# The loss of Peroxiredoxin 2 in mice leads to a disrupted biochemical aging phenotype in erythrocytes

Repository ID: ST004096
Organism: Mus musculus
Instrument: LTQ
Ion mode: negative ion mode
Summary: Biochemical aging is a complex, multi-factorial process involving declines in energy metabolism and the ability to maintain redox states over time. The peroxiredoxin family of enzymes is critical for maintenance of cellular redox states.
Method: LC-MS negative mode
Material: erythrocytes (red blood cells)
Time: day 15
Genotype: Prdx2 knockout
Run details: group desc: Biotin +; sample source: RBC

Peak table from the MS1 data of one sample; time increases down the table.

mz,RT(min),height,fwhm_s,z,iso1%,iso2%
619.9,4.04,1.1e3,3,-,-,-
467.5,4.04,1.0e3,5,-,-,-
797.3,4.04,9.7e2,3,-,-,-
329.5,4.05,2.4e3,11,-,-,-
276.3,4.05,1.8e3,3,-,-,-
713.0,4.05,1.5e3,2,-,-,-
430.2,4.05,1.5e3,3,-,-,-
324.1,4.05,1.4e3,3,-,-,-
353.2,4.05,1.3e3,4,-,-,-
436.9,4.05,1.3e3,4,-,-,-
366.2,4.05,1.2e3,3,-,-,-
477.3,4.05,1.2e3,3,-,-,-
607.1,4.05,1.2e3,6,-,-,-
554.0,4.05,1.1e3,1,-,-,-
504.8,4.05,1.1e3,7,-,-,-
579.3,4.05,1.1e3,3,-,-,-
489.2,4.05,1.0e3,3,-,-,-
378.4,4.05,1.0e3,5,-,-,-
400.0,4.05,9.9e2,5,-,-,-
234.2,4.05,9.7e2,4,-,-,-
534.0,4.05,9.4e2,3,-,-,-
542.6,4.05,8.9e2,8,-,-,-
316.0,4.06,6.4e3,2,-,-,-
205.2,4.06,5.8e3,2,-,-,-
218.2,4.06,5.5e3,3,-,-,-
417.9,4.06,4.1e3,6,-,-,-
120.4,4.06,3.0e3,8,-,-,-
280.7,4.06,2.8e3,5,-,-,-
296.4,4.06,2.8e3,2,-,-,-
461.2,4.06,2.4e3,3,-,-,-
439.9,4.06,2.3e3,4,-,-,-
226.1,4.06,2.1e3,4,-,-,-
327.7,4.06,1.9e3,3,-,-,-
340.5,4.06,1.7e3,4,-,-,-
620.5,4.06,1.6e3,3,-,-,-
536.9,4.06,1.6e3,3,-,-,-
481.6,4.06,1.5e3,4,-,-,-
564.5,4.06,1.5e3,4,1,56,-
497.5,4.06,1.5e3,2,-,-,-
301.2,4.06,1.4e3,3,-,-,-
